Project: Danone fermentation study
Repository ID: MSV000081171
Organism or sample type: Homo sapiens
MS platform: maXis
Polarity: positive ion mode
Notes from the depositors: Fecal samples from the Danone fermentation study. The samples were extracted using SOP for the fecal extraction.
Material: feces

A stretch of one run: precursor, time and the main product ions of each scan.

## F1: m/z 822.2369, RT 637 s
strong (>30%): 226.949 802.901 803.223 803.554
medium (5-30%): 820.544 430.915 818.246 515.881 818.904 814.065

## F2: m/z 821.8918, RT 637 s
strong (>30%): 821.889 802.890 803.897
medium (5-30%): 226.952 820.225 818.219 803.563 158.960 785.512 803.228

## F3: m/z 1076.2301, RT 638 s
strong (>30%): 1076.232 226.953 430.915
medium (5-30%): 1047.708 362.926 1048.244 1047.209 770.853 158.961 1048.745

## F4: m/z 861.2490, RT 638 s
strong (>30%): 226.947 430.912 802.888 859.282 859.090 803.554 859.602 694.878 325.220 265.957

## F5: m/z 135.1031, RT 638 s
strong (>30%): 135.104
medium (5-30%): 121.089 120.077
weak (<5%): 123.964

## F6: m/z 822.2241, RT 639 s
strong (>30%): 822.217 226.950
medium (5-30%): 802.883 820.555 803.217 158.962 90.976 786.520 803.883 786.023

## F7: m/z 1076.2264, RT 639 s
strong (>30%): 1076.225 226.950
medium (5-30%): 430.914 1073.261 702.862 362.926 1047.738 770.848 498.894 352.058

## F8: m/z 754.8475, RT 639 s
strong (>30%): 754.845 226.953 706.158 706.488 706.823 362.923 753.023 751.514 753.255
medium (5-30%): 750.839

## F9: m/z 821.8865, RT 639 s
strong (>30%): 821.893 226.952
medium (5-30%): 158.962 802.901 803.897 803.225 803.555 430.919 818.550 605.850

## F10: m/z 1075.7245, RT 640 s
strong (>30%): 1075.723 226.951
medium (5-30%): 430.911 770.852 362.930 1047.729 1052.730 702.859 158.961 838.838

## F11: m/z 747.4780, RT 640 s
strong (>30%): 725.146 725.491 226.951 724.813 744.502 725.825 709.389 745.516 706.147 744.848

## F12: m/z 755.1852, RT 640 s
strong (>30%): 755.183 226.950 706.491
medium (5-30%): 362.927 706.812 744.294 751.511 243.939 200.120 746.769

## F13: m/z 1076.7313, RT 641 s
strong (>30%): 1076.735 226.949
medium (5-30%): 362.925 430.920 1047.720 770.857 226.916 1048.215 634.893 838.850

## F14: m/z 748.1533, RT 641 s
strong (>30%): 725.149 725.495 725.828 226.951 724.812 726.163
medium (5-30%): 744.836 158.965 200.951 726.506

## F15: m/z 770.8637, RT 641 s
strong (>30%): 226.950
medium (5-30%): 362.927 158.963 498.901 566.888 430.914 294.941 634.891 431.913
weak (<5%): 706.492

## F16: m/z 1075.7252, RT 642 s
strong (>30%): 1075.730 226.951
medium (5-30%): 362.924 566.889 430.912 838.832 498.902 702.906 770.856 294.941

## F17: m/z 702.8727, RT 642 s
strong (>30%): 226.951 430.917
medium (5-30%): 158.964 498.905 362.922 699.457 90.979 566.892 699.956 226.918

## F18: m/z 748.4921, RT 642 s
strong (>30%): 725.150 725.488 226.953 725.831 724.808 726.165
medium (5-30%): 726.512 709.385 748.491 474.941

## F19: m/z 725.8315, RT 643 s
strong (>30%): 725.829
medium (5-30%): 685.435 706.149 706.820 686.441 706.488 707.153 723.500 724.001
weak (<5%): 724.268

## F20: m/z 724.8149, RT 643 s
strong (>30%): 724.815
medium (5-30%): 685.439 686.443 706.481 706.828 706.145 226.951 723.165 707.143
weak (<5%): 687.433

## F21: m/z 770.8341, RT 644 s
strong (>30%): 226.949 158.962 498.896 362.924 430.913 566.893
medium (5-30%): 634.874 90.977 768.059 702.878

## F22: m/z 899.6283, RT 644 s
strong (>30%): 899.628 226.950
medium (5-30%): 362.923 430.913 559.519 880.261 841.568 270.975 879.927 896.684

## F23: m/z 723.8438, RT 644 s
strong (>30%): 685.437
medium (5-30%): 686.441 721.502 706.485 706.151 706.825 226.951 719.817 482.330 706.071

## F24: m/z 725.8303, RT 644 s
strong (>30%): 725.832
medium (5-30%): 685.438 706.487 686.437 706.152
weak (<5%): 706.821 723.500 723.160 724.254 724.010

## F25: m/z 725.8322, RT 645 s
strong (>30%): 725.833
medium (5-30%): 685.435 686.443 724.247
weak (<5%): 706.147 724.184 723.506 723.837 706.486 226.949

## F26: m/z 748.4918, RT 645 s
strong (>30%): 725.831 725.493 726.172 724.822 725.155
medium (5-30%): 726.495 226.953 90.978 744.496 726.832

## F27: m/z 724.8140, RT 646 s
strong (>30%): 724.819 685.437
medium (5-30%): 686.442 709.478 706.470 721.476 723.158 447.287 706.146 226.951

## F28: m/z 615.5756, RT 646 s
strong (>30%): 615.579
medium (5-30%): 611.888 612.417 612.388 226.954 593.398 175.960 613.402 613.342 612.887

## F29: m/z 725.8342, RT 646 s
strong (>30%): 725.833
medium (5-30%): 685.441 724.245
weak (<5%): 724.174 723.992 686.456 686.435 706.150 226.953 706.813

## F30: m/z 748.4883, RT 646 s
strong (>30%): 725.832 725.503 726.165 725.147 744.498 226.949 726.501
medium (5-30%): 724.822 709.392 744.837

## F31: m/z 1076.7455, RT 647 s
strong (>30%): 1076.746 226.951
medium (5-30%): 362.928 430.914 158.965 498.904 243.941 431.918 294.938
weak (<5%): 702.861

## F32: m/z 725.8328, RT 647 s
strong (>30%): 725.834
medium (5-30%): 685.435
weak (<5%): 686.443 723.999 724.250 724.178 706.151 706.487 723.160 723.869

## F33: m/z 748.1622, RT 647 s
strong (>30%): 725.836 725.495 726.168
medium (5-30%): 726.493 724.810 744.837 744.496 226.951 709.379 726.823

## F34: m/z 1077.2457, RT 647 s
strong (>30%): 1077.255 1075.736 226.952
medium (5-30%): 430.919 362.929 770.854 158.964 200.951 321.205
weak (<5%): 498.902

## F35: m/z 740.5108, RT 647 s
strong (>30%): 740.510 226.951 737.483 158.963
medium (5-30%): 430.915 736.465 738.754 724.768 724.247 738.505

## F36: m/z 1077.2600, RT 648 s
strong (>30%): 1077.249 226.950 1075.726
medium (5-30%): 430.914 362.925 498.897 770.836 634.868 1062.067
weak (<5%): 906.813

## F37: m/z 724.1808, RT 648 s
strong (>30%): 685.438
medium (5-30%): 686.446 226.954 724.177 364.254 447.301 362.918 721.510 679.460 670.001

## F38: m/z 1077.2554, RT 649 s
strong (>30%): 1077.248 226.951 1075.732
medium (5-30%): 430.920 362.923 770.842
weak (<5%): 337.106 1075.273 270.979 940.804

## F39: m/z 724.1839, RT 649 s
strong (>30%): 685.431
medium (5-30%): 686.432 226.950 389.249 722.504 215.144 721.480 720.624 175.136 706.478

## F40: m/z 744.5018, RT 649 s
strong (>30%): 725.503 725.835 726.165 744.505 740.507
medium (5-30%): 226.951 741.184 740.829 726.502 726.837

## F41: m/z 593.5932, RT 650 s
strong (>30%): 310.310 327.336 593.598
medium (5-30%): 226.958 311.320 184.888 256.959 191.100 470.982 244.916

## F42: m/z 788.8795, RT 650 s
strong (>30%): 785.510 786.021 226.950 786.520 788.879 158.963
medium (5-30%): 362.927 243.940 787.007 515.903

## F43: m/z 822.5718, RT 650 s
strong (>30%): 822.566
medium (5-30%): 226.951 818.563 820.554 821.059 818.888 615.578 430.908 803.215 819.240

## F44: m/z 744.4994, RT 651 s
strong (>30%): 725.504 725.833 744.499 726.166
medium (5-30%): 726.504 740.850 740.514 741.508 226.950 740.462

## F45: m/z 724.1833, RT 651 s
strong (>30%): 685.436 686.441
medium (5-30%): 722.487 226.953 724.177 706.142 158.968 506.353 505.329 721.588

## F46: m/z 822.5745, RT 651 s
strong (>30%): 822.566 226.950
medium (5-30%): 820.544 798.193 804.212 802.191 702.856 818.567 431.926 615.585

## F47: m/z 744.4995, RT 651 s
strong (>30%): 725.498 725.835 744.498 726.167
medium (5-30%): 726.501 740.843 740.506 150.129 742.514 226.952

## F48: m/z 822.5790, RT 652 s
strong (>30%): 226.948 820.557 818.883 803.546
medium (5-30%): 430.910 786.018 799.240 362.923 819.383 726.168

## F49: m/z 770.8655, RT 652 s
strong (>30%): 226.951 498.900 430.917 362.929
medium (5-30%): 158.963 744.494 725.504 566.894 725.836 634.886

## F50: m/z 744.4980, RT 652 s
strong (>30%): 744.499 725.832 725.498 726.172 726.502
medium (5-30%): 740.846 741.172 150.130 226.949 740.507

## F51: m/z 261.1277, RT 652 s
strong (>30%): 261.130
weak (<5%): 220.170 90.977 179.114 163.079 246.157 219.161

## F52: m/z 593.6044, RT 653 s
strong (>30%): 310.311 593.603
medium (5-30%): 327.340 226.951 309.329 253.882 591.394 525.021 590.413 311.314

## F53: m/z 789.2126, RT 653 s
strong (>30%): 226.953 786.017 789.203 785.517 786.518
medium (5-30%): 787.047 756.494 744.838 243.945 158.963

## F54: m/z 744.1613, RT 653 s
strong (>30%): 725.830 744.164 725.499 726.170
medium (5-30%): 740.512 726.504 740.841 226.951 740.176 741.189

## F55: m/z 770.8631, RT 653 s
strong (>30%): 226.952 498.900
medium (5-30%): 566.884 362.922 430.917 158.964 769.196 725.499 726.167 725.830

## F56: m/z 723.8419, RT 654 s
strong (>30%): 685.436 226.954 686.436 723.848 721.513
medium (5-30%): 720.477 158.964 621.436 447.292 337.105

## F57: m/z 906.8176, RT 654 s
strong (>30%): 226.952 362.925
medium (5-30%): 702.865 158.964 430.918 903.106 566.896 634.876 770.843 294.939

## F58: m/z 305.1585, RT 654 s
strong (>30%): 305.156
weak (<5%): 212.238 213.242 238.152 174.019 300.054 91.049 190.017 221.106

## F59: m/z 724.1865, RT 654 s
strong (>30%): 685.436 226.952
medium (5-30%): 686.426 325.221 271.148 286.853 721.488 158.965 686.464 720.542

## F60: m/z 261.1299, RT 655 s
strong (>30%): 261.130
weak (<5%): 90.976 161.093 201.254 189.084 259.112 204.018 259.148

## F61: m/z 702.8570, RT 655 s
strong (>30%): 226.951 430.913
medium (5-30%): 158.963 362.926 699.461 566.889 498.900 90.975 294.939 699.975

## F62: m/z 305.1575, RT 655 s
strong (>30%): 305.158
medium (5-30%): 212.237 90.977 91.057
weak (<5%): 216.920 80.048 222.095 303.185 189.053 222.227

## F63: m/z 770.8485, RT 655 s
strong (>30%): 226.951 362.926
medium (5-30%): 158.964 744.841 430.913 566.883 498.900 634.878 725.840 768.846

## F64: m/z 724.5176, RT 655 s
strong (>30%): 685.437 226.951 563.378 724.507
medium (5-30%): 721.490 686.435 448.294 186.122 720.823 267.179

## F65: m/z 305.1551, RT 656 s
strong (>30%): 305.156
medium (5-30%): 212.238
weak (<5%): 215.888 303.100 168.044 303.144 236.977 91.053 192.988 267.212

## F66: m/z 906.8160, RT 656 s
strong (>30%): 226.949 362.925 158.963 430.918
medium (5-30%): 702.866 634.879 498.901 903.641 294.943 770.863

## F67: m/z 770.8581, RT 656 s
strong (>30%): 226.952 158.964
medium (5-30%): 498.898 362.925 566.892 744.825 430.912 744.501 725.491 745.170

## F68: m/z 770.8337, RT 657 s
strong (>30%): 226.951 362.927
medium (5-30%): 498.901 430.912 158.964 744.499 566.894 745.172 725.824 744.829

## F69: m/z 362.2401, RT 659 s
strong (>30%): 362.241 226.951 90.976 158.964
medium (5-30%): 360.366
weak (<5%): 227.948 134.876

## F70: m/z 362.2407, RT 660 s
strong (>30%): 362.240 226.950 158.964 90.977
weak (<5%): 360.359 227.965 134.878 144.905

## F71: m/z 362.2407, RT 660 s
strong (>30%): 362.241
medium (5-30%): 226.950 158.964 90.977
weak (<5%): 360.360 227.953 226.802 159.962 174.092 304.096

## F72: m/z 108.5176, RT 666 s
strong (>30%): 87.005 96.010 78.000
medium (5-30%): 95.012 99.006 90.903 99.949 90.946

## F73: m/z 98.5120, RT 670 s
strong (>30%): 87.005 96.010
medium (5-30%): 97.009 90.946 77.999 88.005 88.088
weak (<5%): 88.955 86.006

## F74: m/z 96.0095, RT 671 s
strong (>30%): 96.010 87.005
medium (5-30%): 88.003 94.012
weak (<5%): 90.936

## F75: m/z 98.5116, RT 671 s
strong (>30%): 87.004 96.009
medium (5-30%): 97.010 90.951 95.019

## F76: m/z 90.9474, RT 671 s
strong (>30%): 88.004 87.005
medium (5-30%): 79.016 77.998 87.979 78.999 87.115

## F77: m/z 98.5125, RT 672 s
strong (>30%): 96.010 87.005
medium (5-30%): 97.010 88.007 87.092
weak (<5%): 83.000 95.004

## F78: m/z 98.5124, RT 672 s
strong (>30%): 96.009 87.005
medium (5-30%): 97.010

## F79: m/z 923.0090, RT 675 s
strong (>30%): 923.015 677.978 789.991
medium (5-30%): 247.928 321.926 565.959 277.918 453.929 250.911 678.990

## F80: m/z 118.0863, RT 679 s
strong (>30%): 118.085
medium (5-30%): 76.934 96.008 113.961 94.958
weak (<5%): 93.955 111.935 114.958

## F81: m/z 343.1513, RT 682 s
strong (>30%): 163.074 105.032 164.077
medium (5-30%): 106.040 317.892 225.093 283.027 155.977 264.194 254.894

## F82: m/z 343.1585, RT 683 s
strong (>30%): 163.074
medium (5-30%): 105.035 149.063 275.862 322.869 331.370 307.379 328.876 290.885 305.168

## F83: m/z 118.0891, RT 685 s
strong (>30%): 118.086
medium (5-30%): 95.945 112.954

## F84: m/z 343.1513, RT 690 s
strong (>30%): 163.074
medium (5-30%): 105.033 164.079 260.897 105.004 279.914 318.892 154.937
weak (<5%): 314.884 149.060

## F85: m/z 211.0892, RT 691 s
strong (>30%): 149.058
medium (5-30%): 105.032 130.084 151.081 187.927 196.977 186.929
weak (<5%): 86.957 182.111 170.999

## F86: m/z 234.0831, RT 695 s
strong (>30%): 211.940 234.083 188.927 193.933 113.964
medium (5-30%): 170.916 141.969 211.907 205.081 132.965

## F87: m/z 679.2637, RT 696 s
strong (>30%): 365.137 337.108
medium (5-30%): 366.138 507.428 544.261 367.145 553.394 535.823 674.246 476.808

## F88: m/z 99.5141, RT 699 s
strong (>30%): 87.004 96.008 86.975
medium (5-30%): 92.950

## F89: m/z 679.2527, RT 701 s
strong (>30%): 365.136 337.102
medium (5-30%): 366.139 595.320 509.794 487.155 338.106 436.673 231.011 440.894

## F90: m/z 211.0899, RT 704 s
strong (>30%): 149.059 105.033
medium (5-30%): 211.092 99.044 159.062 92.949 143.992 130.087 193.926 149.027

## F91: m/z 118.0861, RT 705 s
strong (>30%): 118.086
medium (5-30%): 76.934

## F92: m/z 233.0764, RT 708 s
strong (>30%): 233.078
medium (5-30%): 105.034 154.988
weak (<5%): 156.012 178.870 178.999 118.992 116.002 215.020 188.985

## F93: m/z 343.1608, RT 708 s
strong (>30%): 163.076
medium (5-30%): 105.031 164.078 107.040 133.971 295.905
weak (<5%): 244.986

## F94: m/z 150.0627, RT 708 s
strong (>30%): 135.104 150.063 105.033
medium (5-30%): 132.001 134.098 136.107 99.001 126.998 108.020 122.021

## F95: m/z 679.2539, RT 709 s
strong (>30%): 365.138 337.108 366.144
medium (5-30%): 338.105 549.786 558.276 99.064 512.863 619.412 358.834

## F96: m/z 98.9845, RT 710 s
strong (>30%): 98.983 87.005
medium (5-30%): 97.013 90.949 96.004

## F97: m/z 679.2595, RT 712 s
strong (>30%): 365.134 337.105
medium (5-30%): 366.118 337.038 427.845 600.963 365.085 506.895 83.021 390.937

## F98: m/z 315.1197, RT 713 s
strong (>30%): 149.059
medium (5-30%): 150.064 105.033

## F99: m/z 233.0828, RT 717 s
strong (>30%): 197.016 211.939 216.027 171.931 222.958 105.023 188.928 175.999 115.997 190.962

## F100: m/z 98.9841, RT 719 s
strong (>30%): 98.985
medium (5-30%): 87.005 96.010

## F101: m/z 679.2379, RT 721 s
strong (>30%): 365.137 337.104
medium (5-30%): 366.142 262.054 190.015 269.081 361.787 528.164 482.939 543.947

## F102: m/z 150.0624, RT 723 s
strong (>30%): 105.033 150.064 135.105 105.049
medium (5-30%): 130.956 131.973 132.004

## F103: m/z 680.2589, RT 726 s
strong (>30%): 365.135 337.101
medium (5-30%): 366.139 338.097 348.973 602.327 488.758 367.141 489.258 338.976

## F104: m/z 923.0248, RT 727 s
strong (>30%): 923.019 789.982 677.974
medium (5-30%): 247.932 453.949 565.956 451.949 807.992 245.938 229.919

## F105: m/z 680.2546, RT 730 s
strong (>30%): 365.134 337.104
medium (5-30%): 366.142 367.143 644.313 364.403 626.785 338.111 291.033 575.471

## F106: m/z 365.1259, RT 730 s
strong (>30%): 293.012 313.871 230.997 283.029 261.129 278.883 262.876 339.224 343.872 182.982

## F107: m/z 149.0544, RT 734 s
strong (>30%): 105.033
medium (5-30%): 106.037 132.004 126.984 131.002 135.107 131.086 144.978
weak (<5%): 94.064 140.942

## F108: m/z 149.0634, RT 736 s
strong (>30%): 149.059
medium (5-30%): 105.033
weak (<5%): 135.101 92.073 137.999 119.034 104.853 106.035 130.080 133.094

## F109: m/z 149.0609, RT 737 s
strong (>30%): 149.060
medium (5-30%): 105.032
weak (<5%): 132.001 135.114 128.018 106.037

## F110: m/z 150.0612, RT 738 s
strong (>30%): 105.033 150.063 135.100
medium (5-30%): 146.085 106.146 131.987 79.057

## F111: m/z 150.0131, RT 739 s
strong (>30%): 105.035 132.004 106.037 135.103
medium (5-30%): 135.945 134.095

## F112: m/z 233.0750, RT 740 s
strong (>30%): 233.076
medium (5-30%): 190.958 209.054 230.073 193.924 227.970 190.998 188.074 105.033 163.072

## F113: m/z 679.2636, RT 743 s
strong (>30%): 365.135 337.105
medium (5-30%): 366.137 338.111 365.096 150.065 337.147 616.814

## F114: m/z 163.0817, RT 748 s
strong (>30%): 105.033
medium (5-30%): 144.989 117.977 108.959 150.973 113.962 145.952 119.971 127.065

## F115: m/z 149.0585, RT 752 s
strong (>30%): 149.058
medium (5-30%): 105.034
weak (<5%): 135.102 104.958 134.037 102.013 105.963 136.989 84.963 106.046

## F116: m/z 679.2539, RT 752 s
strong (>30%): 365.134 337.104 366.138
medium (5-30%): 338.102 339.098 369.053 563.724 519.366 604.790 352.044

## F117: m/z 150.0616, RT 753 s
strong (>30%): 105.032 135.104 150.059 131.999 106.037
medium (5-30%): 136.031 92.905

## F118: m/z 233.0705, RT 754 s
strong (>30%): 209.062 105.034 166.057 105.012 192.940 136.934 218.063 222.033 163.950 203.992
